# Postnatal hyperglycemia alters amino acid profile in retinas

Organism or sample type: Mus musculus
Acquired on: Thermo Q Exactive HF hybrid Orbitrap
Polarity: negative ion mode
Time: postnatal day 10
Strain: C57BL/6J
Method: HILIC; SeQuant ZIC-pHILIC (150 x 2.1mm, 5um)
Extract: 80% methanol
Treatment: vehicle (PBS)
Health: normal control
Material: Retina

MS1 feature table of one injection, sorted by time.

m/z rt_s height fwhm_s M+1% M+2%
161.056 609 2.7e4 17 - -
268.930 609 2.6e4 12 - -
182.824 609 2.3e4 11 - -
248.054 609 1.6e4 18 - -
273.025 609 1.5e4 11 - -
174.040 611 1.3e5 21 8 -
210.931 611 1.1e5 23 - -
174.828 611 9.2e4 25 - -
226.935 611 8.6e4 10 11 -
160.841 611 8.5e4 17 - -
162.838 611 7.2e4 17 - -
161.008 611 7.0e4 15 - -
150.886 611 5.8e4 12 - -
152.883 611 5.6e4 14 - -
330.919 611 4.6e4 12 36 49
370.014 611 4.5e4 8 - -
244.022 611 4.4e4 23 - -
246.057 611 4.2e4 18 - -
312.908 611 4.1e4 14 24 57
372.012 611 3.7e4 10 - -
76.958 611 2.9e4 21 - -
176.055 611 2.8e4 14 - -
132.953 611 2.6e4 15 - -
164.835 611 2.6e4 15 - -
270.798 611 2.3e4 14 - -
266.804 611 2.0e4 11 - -
184.822 611 1.9e4 7 - -
246.020 611 1.8e4 17 - -
465.103 611 1.8e4 12 - -
462.061 611 1.5e4 11 - -
195.810 612 1.4e5 22 - -
227.058 612 1.2e5 7 6 34
238.960 612 1.1e5 12 - -
236.962 612 1.0e5 12 - -
74.961 612 7.9e4 19 - -
118.917 612 5.7e4 15 - -
174.826 612 5.7e4 23 - -
171.831 612 4.6e4 19 - -
247.004 612 4.5e4 23 - -
176.825 612 4.2e4 12 - -
210.842 612 3.5e4 14 - -
98.983 612 3.5e4 12 - -
268.801 612 3.5e4 11 - -
290.954 612 3.2e4 18 - -
140.871 612 3.1e4 12 - -
209.934 612 2.8e4 23 - -
310.927 612 2.3e4 12 - -
154.868 612 2.3e4 11 - -
212.839 612 2.3e4 12 - -
100.970 612 2.2e4 15 - -
91.039 612 2.1e4 19 - -
420.109 612 1.9e4 12 - -
288.909 612 1.6e4 28 - -
167.836 614 1.4e5 19 - -
169.833 614 1.2e5 19 - -
199.804 614 1.0e5 22 - -
136.891 614 1.0e5 16 - -
260.997 614 5.1e4 12 - -
152.871 614 3.3e4 11 - -
308.930 614 2.9e4 11 - -
154.880 614 2.4e4 12 - -
329.922 614 1.9e4 10 - -
157.071 614 1.7e4 17 - -
173.828 614 1.7e4 23 - -
137.891 614 1.7e4 16 - -
96.951 615 8.4e4 8 - -
114.030 615 7.5e4 15 - -
262.996 615 5.1e4 11 - -
418.112 615 4.9e4 14 - -
344.075 615 3.8e4 11 - -
135.894 615 3.6e4 18 - -
218.778 615 2.3e4 10 - -
222.864 615 2.2e4 14 - -
146.017 615 2.0e4 19 - -
145.051 615 1.8e4 10 - -
242.033 615 1.8e4 12 - -
131.035 615 1.8e4 7 - -
245.006 616 1.5e5 21 - -
226.933 616 1.1e5 11 8 34
230.997 616 6.3e4 22 - -
98.948 616 4.7e4 10 - -
272.953 616 3.2e4 7 - -
285.045 616 3.2e4 14 - -
144.001 616 2.8e4 18 - -
89.008 616 2.4e4 55 - -
321.001 616 2.3e4 15 - -
319.003 616 2.3e4 17 - -
201.801 616 2.1e4 21 - -
351.057 618 4.6e4 13 - -
158.033 618 2.3e4 18 - -
91.039 618 1.9e4 9 - -
204.004 618 1.9e4 12 - -
353.054 618 1.7e4 13 - -
214.995 619 1.4e5 14 - -
288.120 619 8.9e4 18 14 -
366.057 619 4.4e4 11 - -
274.951 619 2.7e4 9 - -
236.977 619 2.4e4 12 - -
216.992 620 4.6e4 14 - -
185.012 620 4.5e4 15 - -
